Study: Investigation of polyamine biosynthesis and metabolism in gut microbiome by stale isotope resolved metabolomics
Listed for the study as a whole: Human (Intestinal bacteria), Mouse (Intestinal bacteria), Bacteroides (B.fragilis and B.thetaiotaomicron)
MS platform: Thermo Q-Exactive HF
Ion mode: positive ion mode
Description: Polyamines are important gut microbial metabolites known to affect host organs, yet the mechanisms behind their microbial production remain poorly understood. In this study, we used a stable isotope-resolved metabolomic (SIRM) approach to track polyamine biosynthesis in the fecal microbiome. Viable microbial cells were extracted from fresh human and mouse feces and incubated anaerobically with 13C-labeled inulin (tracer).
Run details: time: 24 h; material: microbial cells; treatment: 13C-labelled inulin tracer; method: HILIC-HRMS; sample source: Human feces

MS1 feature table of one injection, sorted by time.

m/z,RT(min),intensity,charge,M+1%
86.097,3.07,1.2e6,-,-
134.027,3.08,1.9e6,-,-
86.097,3.11,1.3e6,-,-
102.132,3.11,5.8e5,-,-
134.027,3.11,1.6e6,-,-
128.072,3.11,9.6e5,-,-
102.124,3.13,3.3e5,-,-
80.050,3.18,2.8e6,1,5
88.113,3.18,8.1e5,1,4
79.022,3.18,4.7e5,-,-
103.125,3.18,3.5e5,-,-
118.123,3.18,2.7e5,-,-
74.061,3.21,2.0e6,-,-
203.183,3.21,4.8e5,-,-
130.050,3.22,5.6e5,-,-
101.060,3.23,4.2e5,-,-
80.050,3.25,2.1e6,-,-
74.097,3.26,2.5e6,-,-
134.027,3.26,1.7e6,-,-
128.072,3.26,1.4e6,-,-
134.081,3.26,8.2e5,-,-
72.081,3.26,3.9e5,-,-
118.123,3.26,3.8e5,-,-
127.069,3.26,3.6e5,-,-
129.075,3.26,3.0e5,-,-
86.097,3.28,6.7e5,-,-
136.021,3.30,8.7e5,-,-
134.027,3.31,1.3e6,-,-
102.125,3.33,2.5e5,-,-
102.124,3.33,2.1e5,-,-
74.097,3.38,2.0e6,-,-
86.061,3.38,1.5e6,-,-
100.076,3.38,1.4e6,-,-
134.027,3.42,1.8e6,-,-
80.050,3.42,1.6e6,-,-
86.097,3.42,7.5e5,-,-
88.113,3.42,5.4e5,-,-
72.081,3.42,3.0e5,-,-
184.169,3.42,2.3e5,1,15
134.027,3.44,1.1e6,-,-
80.050,3.47,1.4e6,-,-
74.097,3.47,1.8e6,-,-
86.061,3.47,1.3e6,-,-
134.027,3.47,1.3e6,-,-
102.125,3.47,2.5e5,-,-
73.065,3.48,5.9e5,-,-
80.050,3.50,1.5e6,-,-
88.076,3.50,4.9e5,-,-
111.055,3.50,2.2e5,-,-
134.027,3.51,1.6e6,-,-
136.021,3.51,1.1e6,-,-
289.293,3.51,7.8e5,-,-
102.132,3.53,2.2e5,-,-
150.058,3.56,2.4e5,-,-
136.021,3.59,1.1e6,-,-
104.071,3.61,3.8e5,-,-
136.021,3.63,1.1e6,-,-
134.027,3.63,1.6e6,-,-
274.274,3.63,1.4e6,1,17
86.061,3.63,1.1e6,-,-
296.258,3.63,4.1e5,1,20
146.027,3.63,2.0e5,-,-
118.123,3.64,7.6e5,-,-
88.113,3.64,4.6e5,1,6
136.021,3.70,1.2e6,-,-
114.091,3.72,2.3e6,-,-
136.021,3.72,1.3e6,-,-
128.072,3.72,6.9e5,-,-
128.072,3.80,6.5e5,-,-
136.021,3.82,1.5e6,-,-
80.050,3.82,1.3e6,-,-
118.123,3.82,1.2e6,-,-
136.021,3.85,9.6e5,-,-
100.076,3.88,8.4e5,-,-
174.149,3.88,6.5e5,1,9
246.242,3.88,4.9e5,1,15
122.096,3.88,3.9e5,1,7
86.097,3.88,2.9e5,-,-
90.055,3.88,4.1e5,-,-
279.170,3.89,1.1e6,1,16
136.021,3.89,8.2e5,-,-
90.055,3.91,5.3e5,-,-
86.097,3.94,3.1e5,-,-
118.123,3.94,1.3e6,-,-
74.097,3.94,9.4e5,-,-
136.021,3.94,7.9e5,-,-
122.096,3.95,2.8e5,-,-
130.086,3.97,1.4e6,-,-
350.207,3.97,2.3e5,-,-
90.055,3.98,1.0e6,1,11
86.097,3.98,2.5e5,-,-
221.169,3.99,2.9e6,2,25
130.086,3.99,1.6e6,1,7
218.211,3.99,1.0e6,1,12
316.222,3.99,9.8e5,-,-
138.091,3.99,4.4e5,1,7
239.139,3.99,4.3e5,-,-
246.206,4.01,1.4e6,-,-
111.055,4.01,1.2e6,-,-
263.142,4.01,1.1e6,1,12
441.331,4.01,3.6e5,-,-
86.097,4.01,2.5e5,-,-
118.123,4.03,9.8e5,-,-
158.154,4.06,2.7e5,-,-
151.096,4.06,2.2e5,-,-
249.126,4.06,1.9e6,-,-
302.207,4.06,1.9e6,1,16
124.039,4.06,1.8e6,-,-
265.154,4.06,1.6e6,1,13
72.081,4.06,1.4e6,-,-
248.222,4.06,1.3e6,-,-
328.222,4.06,1.0e6,1,22
318.180,4.06,8.4e5,1,18
120.066,4.06,8.2e5,-,-
140.082,4.06,6.0e5,-,-
181.097,4.06,4.5e5,-,-
157.133,4.06,4.4e5,-,-
185.128,4.06,4.2e5,-,-
165.102,4.06,4.1e5,-,-
322.176,4.06,3.8e5,-,-
377.182,4.06,3.2e5,-,-
297.126,4.06,2.9e5,-,-
210.162,4.06,2.9e5,-,-
158.117,4.06,2.7e5,-,-
149.074,4.06,2.6e5,-,-
137.091,4.06,2.5e5,-,-
222.171,4.06,2.4e5,-,-
338.170,4.06,2.3e5,-,-
224.139,4.06,2.3e5,-,-
316.175,4.06,2.2e5,-,-
135.026,4.06,2.0e5,-,-
175.107,4.07,2.8e6,-,-
100.076,4.07,2.8e6,1,6
286.176,4.07,2.6e6,1,12
192.133,4.07,2.6e6,1,22
345.213,4.07,2.5e6,1,18
288.191,4.07,2.4e6,1,14
290.171,4.07,2.3e6,1,12
117.102,4.07,2.2e6,-,-
263.139,4.07,2.2e6,1,12
274.176,4.07,2.2e6,1,16
247.111,4.07,2.1e6,1,9
223.107,4.07,2.0e6,1,16
86.060,4.07,2.0e6,-,-
359.228,4.07,2.0e6,1,20
161.092,4.07,1.8e6,-,-
385.244,4.07,1.7e6,1,23
148.042,4.07,1.7e6,-,-
332.217,4.07,1.7e6,-,-
88.022,4.07,1.6e6,-,-
317.181,4.07,1.5e6,-,-
304.186,4.07,1.5e6,1,12
171.113,4.07,1.5e6,-,-
147.076,4.07,1.4e6,-,-
236.116,4.07,1.4e6,-,-
360.191,4.07,1.4e6,1,11
170.092,4.07,1.2e6,-,-
267.133,4.07,1.2e6,1,8
652.402,4.07,1.2e6,1,27
373.244,4.07,1.2e6,1,17
366.201,4.07,1.1e6,1,17
218.175,4.07,1.1e6,-,-
143.118,4.07,1.1e6,-,-
329.149,4.07,1.0e6,-,-
222.144,4.07,1.0e6,-,-
188.139,4.07,1.0e6,-,-
302.149,4.07,1.0e6,-,-
318.202,4.07,9.8e5,1,15
195.143,4.07,9.3e5,-,-
88.112,4.07,9.2e5,-,-
236.159,4.07,8.1e5,-,-
301.106,4.07,7.7e5,-,-
146.154,4.07,7.5e5,-,-
269.106,4.07,7.4e5,-,-
150.112,4.07,7.3e5,-,-
294.144,4.07,7.0e5,-,-
144.065,4.07,6.8e5,-,-
382.196,4.07,6.8e5,-,-
306.144,4.07,6.5e5,-,-
304.165,4.07,6.5e5,-,-
165.999,4.07,6.4e5,-,-
361.207,4.07,6.0e5,-,-
352.186,4.07,5.9e5,-,-
79.022,4.07,5.8e5,-,-
313.121,4.07,5.8e5,-,-
553.334,4.07,5.6e5,-,-
345.144,4.07,5.5e5,-,-
280.129,4.07,5.5e5,-,-
196.147,4.07,5.4e5,-,-
237.134,4.07,5.3e5,-,-
603.313,4.07,5.3e5,-,-
315.043,4.07,5.3e5,-,-
283.128,4.07,5.2e5,-,-
237.090,4.07,5.1e5,-,-
125.071,4.07,4.9e5,-,-
402.212,4.07,4.9e5,-,-
69.045,4.07,4.9e5,-,-
201.123,4.07,4.8e5,-,-
285.134,4.07,4.6e5,-,-
336.191,4.07,4.6e5,-,-
378.202,4.07,4.6e5,-,-
263.170,4.07,4.5e5,-,-
334.197,4.07,4.5e5,-,-
239.129,4.07,4.4e5,-,-
264.173,4.07,4.3e5,-,-
113.071,4.07,4.3e5,-,-
90.092,4.07,4.3e5,-,-
243.133,4.07,4.2e5,-,-
261.123,4.07,4.2e5,-,-
224.105,4.07,4.1e5,-,-
423.260,4.07,4.1e5,-,-
127.050,4.07,4.1e5,-,-
444.280,4.07,4.1e5,-,-
97.040,4.07,4.1e5,-,-
324.155,4.07,4.0e5,-,-
120.056,4.07,4.0e5,-,-
148.096,4.07,3.9e5,-,-
470.297,4.07,3.8e5,-,-
330.202,4.07,3.8e5,-,-
350.173,4.07,3.8e5,-,-
223.147,4.07,3.8e5,-,-
84.081,4.07,3.7e5,-,-
278.117,4.07,3.7e5,-,-
256.128,4.07,3.6e5,-,-
320.163,4.07,3.6e5,-,-
491.286,4.07,3.5e5,-,-
190.120,4.07,3.5e5,-,-
173.128,4.07,3.5e5,-,-
226.157,4.07,3.3e5,-,-
70.065,4.07,3.3e5,-,-
225.154,4.07,3.3e5,-,-
313.284,4.07,3.3e5,-,-
262.118,4.07,3.2e5,-,-
391.200,4.07,3.1e5,-,-
730.415,4.07,3.1e5,-,-
248.123,4.07,3.0e5,-,-
115.087,4.07,3.0e5,-,-
149.082,4.07,3.0e5,-,-
300.191,4.07,3.0e5,-,-
227.138,4.07,3.0e5,-,-
342.238,4.07,2.9e5,-,-
249.154,4.07,2.8e5,-,-
403.254,4.07,2.8e5,-,-
449.239,4.07,2.8e5,-,-
371.228,4.07,2.8e5,-,-
209.159,4.07,2.7e5,-,-
442.265,4.07,2.7e5,-,-
111.092,4.07,2.6e5,-,-
453.233,4.07,2.6e5,-,-
150.077,4.07,2.6e5,-,-
186.112,4.07,2.6e5,-,-
121.040,4.07,2.6e5,-,-
439.291,4.07,2.5e5,-,-
430.265,4.07,2.5e5,-,-
240.133,4.07,2.5e5,-,-
382.244,4.07,2.4e5,-,-
142.122,4.07,2.4e5,-,-
336.137,4.07,2.4e5,-,-
207.079,4.07,2.3e5,-,-
127.087,4.07,2.3e5,-,-
218.149,4.07,2.3e5,-,-
226.118,4.07,2.2e5,-,-
197.128,4.07,2.2e5,-,-
308.160,4.07,2.2e5,-,-
461.242,4.07,2.0e5,-,-
245.095,4.07,2.0e5,-,-
255.145,4.07,2.2e6,-,-
312.191,4.07,2.1e6,1,15
276.134,4.07,2.1e6,1,16
343.197,4.07,1.7e6,1,15
428.249,4.07,1.1e6,1,18
272.160,4.07,9.6e5,-,-
357.212,4.07,9.0e5,-,-
126.065,4.07,8.6e5,-,-
139.050,4.07,6.6e5,-,-
143.081,4.07,5.6e5,-,-
214.118,4.07,5.2e5,-,-
437.202,4.07,5.2e5,-,-
402.234,4.07,4.8e5,-,-
282.119,4.07,4.1e5,-,-
440.250,4.07,4.1e5,-,-
368.160,4.07,4.1e5,-,-
213.123,4.07,3.8e5,-,-
210.112,4.07,3.7e5,-,-
157.097,4.07,3.6e5,-,-
185.092,4.07,3.2e5,-,-
204.123,4.07,3.2e5,-,-
162.058,4.07,3.2e5,-,-
376.187,4.07,3.1e5,-,-
200.128,4.07,3.0e5,-,-
427.254,4.07,2.8e5,-,-
400.218,4.07,2.8e5,-,-
423.223,4.07,2.8e5,-,-
211.119,4.07,2.4e5,-,-
416.249,4.07,2.4e5,-,-
293.160,4.07,2.4e5,-,-
368.229,4.07,2.3e5,-,-
59.061,4.07,2.3e5,-,-
503.261,4.07,2.0e5,-,-
212.103,4.08,2.2e6,-,-
228.134,4.08,2.0e6,-,-
127.069,4.08,1.5e6,-,-
242.149,4.08,1.3e6,-,-
508.251,4.08,1.2e6,-,-
129.075,4.08,1.2e6,-,-
211.107,4.08,4.7e5,-,-
233.971,4.08,4.7e5,-,-
195.076,4.08,4.6e5,-,-
214.049,4.08,4.5e5,-,-
409.207,4.08,4.4e5,-,-
393.213,4.08,4.4e5,-,-
387.223,4.08,4.3e5,-,-
199.107,4.08,4.1e5,-,-
689.433,4.08,2.5e5,-,-
287.117,4.08,2.5e5,-,-
243.087,4.08,2.3e5,-,-
530.297,4.08,1.4e6,1,29
316.186,4.08,6.3e5,-,-
340.197,4.08,4.7e5,-,-
259.107,4.08,2.6e5,-,-
674.350,4.09,1.1e6,1,37
199.987,4.09,6.7e5,-,-
414.234,4.09,4.3e5,-,-
427.230,4.09,3.2e5,-,-
501.266,4.09,2.5e5,-,-
577.353,4.09,2.3e5,-,-
562.289,4.09,2.3e5,-,-
446.260,4.09,2.2e5,-,-
370.208,4.09,2.1e5,-,-
337.679,4.09,2.1e5,2,67
444.245,4.10,7.6e5,1,20
326.182,4.10,4.1e5,-,-
375.223,4.10,2.3e5,-,-
158.165,4.10,2.3e5,-,-
397.219,4.10,2.1e6,1,16
131.049,4.10,1.2e6,-,-
182.081,4.10,1.1e6,-,-
168.015,4.10,9.0e5,-,-
149.060,4.10,8.5e5,-,-
238.118,4.10,8.0e5,-,-
758.407,4.10,6.0e5,1,49
356.192,4.10,4.8e5,-,-
167.083,4.10,4.8e5,-,-
174.113,4.10,4.2e5,-,-
210.025,4.10,3.2e5,-,-
497.272,4.10,3.1e5,-,-
509.254,4.10,3.0e5,-,-
176.128,4.10,2.9e5,-,-
150.988,4.10,2.6e5,-,-
175.116,4.10,2.5e5,-,-
211.144,4.10,2.3e5,-,-
460.276,4.10,2.3e5,-,-
160.172,4.10,2.1e5,-,-
151.983,4.10,2.1e5,-,-
347.192,4.11,1.7e6,1,18
373.280,4.11,1.7e6,1,18
407.265,4.11,9.2e5,1,26
730.358,4.11,9.1e5,1,36
491.249,4.11,8.4e5,1,27
576.350,4.11,7.5e5,-,-
276.155,4.11,7.5e5,-,-
751.365,4.11,6.4e5,1,41
475.222,4.11,5.0e5,1,23
229.997,4.11,4.9e5,-,-
306.165,4.11,4.6e5,-,-
555.244,4.11,4.2e5,-,-
641.820,4.11,3.9e5,-,-
659.339,4.11,3.4e5,-,-
103.054,4.11,3.0e5,-,-
514.392,4.11,2.9e5,-,-
576.802,4.11,2.9e5,-,-
256.148,4.11,2.8e5,-,-
588.301,4.11,2.7e5,-,-
458.333,4.11,2.7e5,-,-
680.355,4.11,2.4e5,-,-
500.355,4.11,2.4e5,-,-
449.206,4.11,2.3e5,-,-
374.228,4.11,2.2e5,-,-
545.293,4.11,2.1e5,-,-
752.921,4.11,2.1e5,-,-
418.228,4.11,2.0e5,-,-
74.061,4.13,2.2e6,-,-
401.287,4.14,8.7e5,1,24
576.301,4.14,4.6e5,1,26
679.352,4.14,4.4e5,-,-
366.166,4.14,3.5e5,-,-
276.126,4.14,2.4e5,-,-
210.070,4.15,1.7e6,-,-
150.058,4.15,1.2e6,1,11
128.072,4.15,1.1e6,-,-
220.118,4.15,8.7e5,-,-
221.091,4.15,7.3e5,-,-
166.080,4.15,7.2e5,-,-
227.102,4.15,5.9e5,-,-
166.080,4.15,5.2e5,-,-
170.081,4.15,4.0e5,-,-
598.834,4.15,3.9e5,2,69
568.837,4.15,3.6e5,-,-
146.072,4.15,3.2e5,-,-
329.181,4.15,3.1e5,-,-
